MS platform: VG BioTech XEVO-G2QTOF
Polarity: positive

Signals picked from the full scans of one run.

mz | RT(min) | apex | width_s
553.240 | 5.36 | 2.7e2 | 12
625.169 | 5.36 | 2.3e2 | 8
283.183 | 5.36 | 2.2e2 | 6
421.277 | 5.36 | 1.7e2 | 7
365.139 | 5.36 | 1.7e2 | 8
591.157 | 5.36 | 1.6e2 | 6
552.247 | 5.37 | 3.9e2 | 3
485.253 | 5.37 | 2.9e2 | 6
421.260 | 5.37 | 2.3e2 | 6
639.190 | 5.37 | 2.3e2 | 7
807.345 | 5.37 | 2.1e2 | 9
514.313 | 5.37 | 1.7e2 | 4
188.957 | 5.37 | 1.6e2 | 12
489.289 | 5.38 | 3.3e2 | 3
471.283 | 5.39 | 4.3e2 | 5
527.198 | 5.39 | 4.1e2 | 9
151.073 | 5.39 | 1.9e2 | 6
640.193 | 5.39 | 1.6e2 | 8
715.261 | 5.39 | 1.5e2 | 6
471.273 | 5.40 | 4.1e2 | 13
740.354 | 5.40 | 1.9e2 | 3
449.234 | 5.40 | 1.4e2 | 7
137.095 | 5.40 | 1.4e2 | 10
619.267 | 5.41 | 3.5e2 | 3
576.309 | 5.41 | 2.8e2 | 5
689.353 | 5.41 | 1.8e2 | 5
187.094 | 5.42 | 3.6e2 | 5
558.295 | 5.42 | 3.1e2 | 6
625.155 | 5.42 | 2.0e2 | 10
610.303 | 5.42 | 1.8e2 | 4
527.192 | 5.44 | 4.3e2 | 7
405.281 | 5.44 | 4.2e2 | 6
422.196 | 5.44 | 2.8e2 | 4
112.020 | 5.44 | 2.4e2 | 10
130.008 | 5.44 | 2.2e2 | 7
171.994 | 5.44 | 1.8e2 | 17
186.954 | 5.44 | 1.6e2 | 15
149.933 | 5.44 | 1.3e2 | 6
366.026 | 5.47 | 3.4e2 | 4
153.126 | 5.47 | 2.9e2 | 21
145.049 | 5.47 | 2.6e2 | 5
155.107 | 5.47 | 2.4e2 | 11
439.270 | 5.47 | 1.8e2 | 5
502.152 | 5.47 | 1.4e2 | 3
295.101 | 5.48 | 4.1e2 | 7
593.308 | 5.48 | 3.3e2 | 6
796.356 | 5.48 | 3.0e2 | 6
552.253 | 5.48 | 2.8e2 | 6
569.246 | 5.48 | 2.6e2 | 11
171.102 | 5.48 | 2.5e2 | 14
285.183 | 5.48 | 1.9e2 | 10
127.038 | 5.48 | 1.6e2 | 9
440.219 | 5.48 | 1.4e2 | 5
796.385 | 5.48 | 1.3e2 | 4
311.200 | 5.49 | 3.6e2 | 4
425.267 | 5.49 | 2.7e2 | 7
293.191 | 5.49 | 2.4e2 | 3
494.286 | 5.49 | 2.3e2 | 3
267.170 | 5.49 | 2.3e2 | 9
570.243 | 5.49 | 1.8e2 | 6
560.304 | 5.50 | 3.6e2 | 4
195.139 | 5.50 | 1.5e2 | 5
158.003 | 5.51 | 3.1e2 | 15
535.237 | 5.51 | 2.2e2 | 7
187.099 | 5.51 | 1.8e2 | 9
417.241 | 5.51 | 1.8e2 | 11
225.151 | 5.51 | 1.3e2 | 9
625.211 | 5.52 | 1.8e2 | 7
529.189 | 5.54 | 3.6e2 | 9
1071.516 | 5.54 | 2.8e2 | 8
625.164 | 5.54 | 2.7e2 | 6
190.959 | 5.54 | 1.6e2 | 9
413.208 | 5.54 | 1.5e2 | 8
1105.491 | 5.55 | 4.3e2 | 7
109.064 | 5.55 | 1.4e2 | 7
281.153 | 5.60 | 2.1e2 | 9
107.086 | 5.60 | 2.1e2 | 8
487.274 | 5.60 | 1.9e2 | 8
95.086 | 5.60 | 1.6e2 | 8
125.059 | 5.60 | 1.5e2 | 6
567.203 | 5.64 | 2.2e2 | 3
574.294 | 5.64 | 1.8e2 | 8
661.395 | 5.65 | 1.6e2 | 4
594.237 | 5.66 | 2.8e2 | 3
409.129 | 5.66 | 2.3e2 | 2
199.985 | 5.66 | 1.6e2 | 4
391.121 | 5.66 | 1.2e2 | 4
424.295 | 5.66 | 3.1e2 | 3
188.957 | 5.66 | 2.0e2 | 2
157.121 | 5.66 | 1.6e2 | 4
163.040 | 5.66 | 1.5e2 | 11
102.014 | 5.66 | 1.3e2 | 3
453.257 | 5.66 | 1.3e2 | 3
503.261 | 5.67 | 3.9e2 | 2
188.202 | 5.67 | 3.2e2 | 2
722.355 | 5.67 | 2.6e2 | 5
277.216 | 5.67 | 2.5e2 | 2
501.319 | 5.67 | 1.7e2 | 4
484.323 | 5.67 | 1.6e2 | 4
551.238 | 5.68 | 1.9e2 | 8
576.297 | 5.68 | 3.8e2 | 3
406.210 | 5.68 | 3.4e2 | 2
139.109 | 5.68 | 2.8e2 | 5
391.132 | 5.68 | 2.1e2 | 5
184.984 | 5.68 | 2.1e2 | 4
425.311 | 5.69 | 2.6e2 | 2
533.221 | 5.69 | 4.1e2 | 2
443.322 | 5.69 | 3.3e2 | 2
425.297 | 5.69 | 2.1e2 | 3
147.932 | 5.69 | 1.5e2 | 4
584.236 | 5.70 | 2.2e2 | 4
90.507 | 5.70 | 1.7e2 | 5
541.223 | 5.70 | 1.5e2 | 4
171.143 | 5.70 | 1.3e2 | 5
128.950 | 5.70 | 3.9e2 | 4
110.022 | 5.70 | 2.8e2 | 4
407.291 | 5.70 | 2.4e2 | 2
551.230 | 5.70 | 2.2e2 | 2
186.955 | 5.70 | 2.0e2 | 3
195.993 | 5.70 | 1.7e2 | 3
449.231 | 5.70 | 1.7e2 | 1
130.968 | 5.71 | 3.6e2 | 2
139.114 | 5.71 | 3.4e2 | 3
186.958 | 5.71 | 2.9e2 | 8
576.305 | 5.71 | 2.0e2 | 5
139.988 | 5.71 | 1.5e2 | 4
609.178 | 5.71 | 2.9e2 | 3
509.178 | 5.71 | 2.6e2 | 3
499.293 | 5.71 | 1.4e2 | 4
452.259 | 5.71 | 1.3e2 | 4
365.139 | 5.71 | 4.0e2 | 4
110.019 | 5.71 | 3.0e2 | 5
126.098 | 5.71 | 1.6e2 | 4
784.417 | 5.71 | 1.5e2 | 5
549.212 | 5.74 | 3.6e2 | 4
551.220 | 5.74 | 2.7e2 | 3
707.378 | 5.74 | 2.1e2 | 4
569.217 | 5.74 | 1.7e2 | 5
421.259 | 5.74 | 1.6e2 | 6
1072.510 | 5.74 | 1.5e2 | 3
239.163 | 5.74 | 1.4e2 | 3
439.292 | 5.74 | 1.3e2 | 6
143.040 | 5.74 | 1.3e2 | 5
365.146 | 5.75 | 3.2e2 | 4
595.250 | 5.75 | 1.4e2 | 2
381.138 | 5.76 | 2.4e2 | 3
609.169 | 5.76 | 2.0e2 | 2
163.035 | 5.76 | 2.0e2 | 3
439.272 | 5.76 | 1.8e2 | 8
531.214 | 5.76 | 2.6e2 | 4
602.321 | 5.76 | 2.5e2 | 1
184.987 | 5.76 | 2.0e2 | 2
188.956 | 5.77 | 1.9e2 | 2
531.191 | 5.77 | 2.4e2 | 4
147.929 | 5.77 | 1.5e2 | 5
171.151 | 5.77 | 1.4e2 | 2
130.048 | 5.78 | 1.4e2 | 3
171.995 | 5.78 | 2.1e2 | 3
111.521 | 5.78 | 1.4e2 | 2
609.162 | 5.79 | 2.9e2 | 5
184.984 | 5.79 | 1.8e2 | 2
149.929 | 5.79 | 1.6e2 | 2
552.226 | 5.79 | 1.3e2 | 7
535.221 | 5.80 | 1.9e2 | 3
499.321 | 5.80 | 1.4e2 | 3
584.253 | 5.82 | 2.5e2 | 8
109.065 | 5.84 | 2.8e2 | 8
612.278 | 5.84 | 1.6e2 | 9
1395.077 | 5.84 | 1.3e2 | 6
95.086 | 5.89 | 2.7e2 | 9
605.182 | 5.89 | 2.4e2 | 8
1174.459 | 5.89 | 1.6e2 | 9
435.261 | 5.89 | 1.5e2 | 8
125.061 | 5.92 | 1.6e2 | 13
570.216 | 5.94 | 3.4e2 | 3
163.040 | 5.96 | 2.2e2 | 7
723.206 | 5.96 | 1.3e2 | 14
111.522 | 5.97 | 1.8e2 | 6
130.007 | 5.98 | 2.3e2 | 6
139.985 | 6.01 | 1.7e2 | 8
169.972 | 6.02 | 3.8e2 | 7
110.020 | 6.02 | 3.4e2 | 14
184.987 | 6.02 | 2.3e2 | 7
509.172 | 6.02 | 1.5e2 | 3
169.124 | 6.02 | 1.4e2 | 4
186.954 | 6.02 | 2.3e2 | 7
139.112 | 6.02 | 1.6e2 | 9
190.953 | 6.02 | 1.6e2 | 6
1006.522 | 6.04 | 4.3e2 | 2
541.221 | 6.04 | 4.2e2 | 3
128.950 | 6.04 | 2.9e2 | 15
291.605 | 6.04 | 1.7e2 | 3
113.018 | 6.04 | 1.5e2 | 4
549.325 | 6.04 | 2.1e2 | 3
169.981 | 6.04 | 1.6e2 | 5
449.239 | 6.05 | 3.0e2 | 2
281.148 | 6.05 | 2.4e2 | 4
486.268 | 6.05 | 2.4e2 | 4
190.958 | 6.05 | 2.3e2 | 10
139.990 | 6.05 | 2.0e2 | 6
133.100 | 6.05 | 3.2e2 | 3
509.190 | 6.05 | 2.3e2 | 7
467.244 | 6.05 | 2.2e2 | 3
283.164 | 6.05 | 1.7e2 | 2
300.163 | 6.06 | 2.2e2 | 2
130.010 | 6.06 | 2.0e2 | 2
533.223 | 6.08 | 3.7e2 | 3
163.036 | 6.08 | 2.2e2 | 7
600.319 | 6.08 | 2.2e2 | 3
90.504 | 6.08 | 2.1e2 | 9
151.113 | 6.08 | 3.5e2 | 3
188.963 | 6.08 | 1.3e2 | 3
149.930 | 6.08 | 1.6e2 | 3
156.991 | 6.08 | 1.3e2 | 13
155.070 | 6.09 | 2.8e2 | 4
184.984 | 6.09 | 2.8e2 | 10
135.118 | 6.09 | 2.1e2 | 2
551.237 | 6.09 | 1.8e2 | 6
209.157 | 6.09 | 1.3e2 | 3
543.272 | 6.09 | 1.3e2 | 2
102.033 | 6.10 | 1.3e2 | 2
182.964 | 6.10 | 1.5e2 | 2
186.984 | 6.10 | 1.3e2 | 2
183.141 | 6.10 | 1.3e2 | 2
111.521 | 6.11 | 3.3e2 | 2
171.993 | 6.11 | 1.7e2 | 9
126.972 | 6.11 | 1.5e2 | 1
485.248 | 6.11 | 2.0e2 | 1
147.928 | 6.11 | 1.5e2 | 1
600.306 | 6.11 | 1.4e2 | 3
158.001 | 6.12 | 4.3e2 | 3
169.977 | 6.12 | 3.3e2 | 9
186.957 | 6.12 | 2.6e2 | 3
188.957 | 6.12 | 1.9e2 | 3
130.010 | 6.12 | 1.7e2 | 2
185.156 | 6.12 | 1.4e2 | 2
140.996 | 6.12 | 1.6e2 | 3
225.148 | 6.12 | 1.4e2 | 1
90.507 | 6.12 | 1.8e2 | 2
149.933 | 6.12 | 1.5e2 | 5
139.109 | 6.12 | 1.4e2 | 1
469.259 | 6.13 | 3.4e2 | 4
130.966 | 6.13 | 3.2e2 | 4
171.147 | 6.13 | 1.8e2 | 3
209.150 | 6.13 | 1.7e2 | 1
113.017 | 6.13 | 1.5e2 | 3
293.210 | 6.13 | 1.4e2 | 1
199.988 | 6.13 | 1.3e2 | 1
295.222 | 6.13 | 1.5e2 | 1
148.059 | 6.13 | 1.5e2 | 4
130.049 | 6.13 | 1.5e2 | 4
532.327 | 6.14 | 3.5e2 | 4
154.991 | 6.14 | 1.6e2 | 4
197.152 | 6.14 | 1.2e2 | 4
504.295 | 6.14 | 2.7e2 | 3
186.954 | 6.14 | 2.2e2 | 4
169.124 | 6.14 | 1.8e2 | 7
151.112 | 6.14 | 1.7e2 | 4
239.160 | 6.14 | 1.6e2 | 6
171.989 | 6.14 | 1.5e2 | 6
111.523 | 6.14 | 1.4e2 | 3
139.111 | 6.14 | 1.3e2 | 4
147.932 | 6.17 | 2.4e2 | 5
469.269 | 6.17 | 1.5e2 | 4
102.033 | 6.17 | 1.5e2 | 3
209.155 | 6.18 | 1.6e2 | 3
451.248 | 6.18 | 1.5e2 | 4
604.274 | 6.18 | 1.8e2 | 3
153.092 | 6.18 | 1.6e2 | 6
505.217 | 6.18 | 1.4e2 | 4
568.238 | 6.19 | 3.2e2 | 5
625.216 | 6.19 | 1.6e2 | 4
381.133 | 6.20 | 2.7e2 | 3
571.238 | 6.20 | 2.2e2 | 2
425.308 | 6.20 | 1.6e2 | 3
163.038 | 6.20 | 1.5e2 | 2
407.294 | 6.20 | 1.4e2 | 5
443.321 | 6.20 | 1.5e2 | 4
533.230 | 6.21 | 3.4e2 | 5
391.270 | 6.21 | 1.7e2 | 3
536.247 | 6.21 | 1.7e2 | 3
143.107 | 6.21 | 1.6e2 | 4
182.985 | 6.21 | 1.5e2 | 3
568.210 | 6.22 | 3.0e2 | 5
437.267 | 6.22 | 2.9e2 | 2
517.229 | 6.22 | 3.3e2 | 3
550.221 | 6.22 | 2.7e2 | 3
241.192 | 6.22 | 1.5e2 | 3
438.267 | 6.22 | 1.4e2 | 3
269.189 | 6.22 | 1.3e2 | 4
111.520 | 6.23 | 2.3e2 | 4
533.242 | 6.23 | 1.6e2 | 2
548.320 | 6.23 | 1.5e2 | 2
1059.533 | 6.23 | 1.3e2 | 5
283.168 | 6.24 | 1.3e2 | 2
365.142 | 6.25 | 4.3e2 | 6
1138.461 | 6.25 | 3.4e2 | 4
1057.544 | 6.25 | 3.1e2 | 3
417.238 | 6.25 | 2.0e2 | 3
615.308 | 6.25 | 1.9e2 | 2
607.196 | 6.26 | 4.2e2 | 6
1039.501 | 6.26 | 3.1e2 | 3
1137.439 | 6.26 | 2.9e2 | 4
367.155 | 6.26 | 1.5e2 | 4
1040.490 | 6.26 | 1.5e2 | 3
107.087 | 6.26 | 1.4e2 | 6
609.208 | 6.26 | 1.3e2 | 3
436.250 | 6.27 | 4.2e2 | 3
1057.503 | 6.27 | 3.6e2 | 3
553.253 | 6.27 | 2.5e2 | 4
614.296 | 6.27 | 1.9e2 | 3
95.085 | 6.27 | 1.9e2 | 5
1040.525 | 6.27 | 1.8e2 | 2
295.222 | 6.27 | 1.6e2 | 5
267.173 | 6.27 | 3.5e2 | 4
130.009 | 6.27 | 1.9e2 | 6
707.219 | 6.27 | 1.3e2 | 5
285.182 | 6.28 | 2.1e2 | 5
139.984 | 6.29 | 1.6e2 | 5
113.015 | 6.32 | 2.2e2 | 5
186.956 | 6.32 | 2.2e2 | 5
363.124 | 6.32 | 1.4e2 | 3
550.231 | 6.32 | 1.4e2 | 3
149.928 | 6.33 | 1.7e2 | 3
471.283 | 6.34 | 2.2e2 | 1
182.985 | 6.34 | 1.3e2 | 7
128.949 | 6.34 | 2.4e2 | 5
153.130 | 6.34 | 2.6e2 | 5
148.061 | 6.34 | 1.5e2 | 4
169.122 | 6.34 | 2.8e2 | 9
551.223 | 6.34 | 2.7e2 | 2
141.985 | 6.34 | 2.1e2 | 3
505.183 | 6.34 | 2.1e2 | 5
601.289 | 6.34 | 1.8e2 | 1
454.268 | 6.34 | 1.5e2 | 3
153.126 | 6.35 | 3.8e2 | 4
506.308 | 6.35 | 3.3e2 | 2
453.275 | 6.35 | 2.1e2 | 2
471.264 | 6.35 | 1.9e2 | 3
295.233 | 6.35 | 1.9e2 | 4
133.101 | 6.36 | 1.9e2 | 9
295.227 | 6.36 | 1.9e2 | 3
471.277 | 6.36 | 1.8e2 | 3
267.176 | 6.36 | 2.5e2 | 3
156.964 | 6.36 | 1.5e2 | 2
243.100 | 6.36 | 1.3e2 | 2
451.255 | 6.37 | 2.9e2 | 1
143.037 | 6.37 | 1.7e2 | 1
154.989 | 6.37 | 1.7e2 | 1
163.037 | 6.37 | 1.5e2 | 3
169.976 | 6.37 | 3.3e2 | 3
156.992 | 6.37 | 1.5e2 | 2
171.993 | 6.37 | 1.5e2 | 10
535.343 | 6.37 | 1.3e2 | 2
153.132 | 6.38 | 3.2e2 | 1
109.100 | 6.38 | 2.0e2 | 3
600.291 | 6.38 | 2.2e2 | 2
148.060 | 6.38 | 1.4e2 | 3
613.318 | 6.38 | 1.3e2 | 2
265.154 | 6.39 | 1.6e2 | 3
186.978 | 6.39 | 1.4e2 | 2
186.958 | 6.39 | 2.9e2 | 3
155.106 | 6.39 | 2.8e2 | 1
153.125 | 6.39 | 2.8e2 | 2
90.506 | 6.39 | 2.7e2 | 1
525.230 | 6.39 | 2.2e2 | 2
147.931 | 6.40 | 2.0e2 | 2
293.216 | 6.40 | 1.7e2 | 2
137.987 | 6.40 | 1.7e2 | 2
223.990 | 6.40 | 1.5e2 | 3
128.950 | 6.40 | 3.2e2 | 3
113.017 | 6.40 | 1.7e2 | 3
197.155 | 6.40 | 1.6e2 | 2
199.990 | 6.40 | 1.4e2 | 2
87.044 | 6.40 | 1.3e2 | 2
504.298 | 6.40 | 3.9e2 | 3
110.020 | 6.40 | 3.3e2 | 1
453.264 | 6.40 | 1.8e2 | 2
157.122 | 6.40 | 1.3e2 | 2
434.241 | 6.41 | 1.5e2 | 2
309.205 | 6.41 | 1.4e2 | 2
128.953 | 6.41 | 2.3e2 | 4
433.237 | 6.42 | 2.6e2 | 4
452.246 | 6.42 | 1.7e2 | 2
113.015 | 6.42 | 1.3e2 | 5
533.226 | 6.43 | 3.4e2 | 2
171.139 | 6.43 | 2.4e2 | 4
149.931 | 6.43 | 1.5e2 | 3
533.219 | 6.43 | 2.2e2 | 2
113.019 | 6.43 | 1.6e2 | 2
186.981 | 6.43 | 1.5e2 | 5
111.522 | 6.44 | 2.2e2 | 7
147.935 | 6.44 | 2.0e2 | 2
184.989 | 6.44 | 1.8e2 | 1
449.113 | 6.44 | 1.6e2 | 2
112.519 | 6.44 | 1.6e2 | 6
209.153 | 6.44 | 1.3e2 | 2
516.225 | 6.45 | 3.6e2 | 3
169.978 | 6.45 | 2.7e2 | 5
295.224 | 6.45 | 2.6e2 | 1
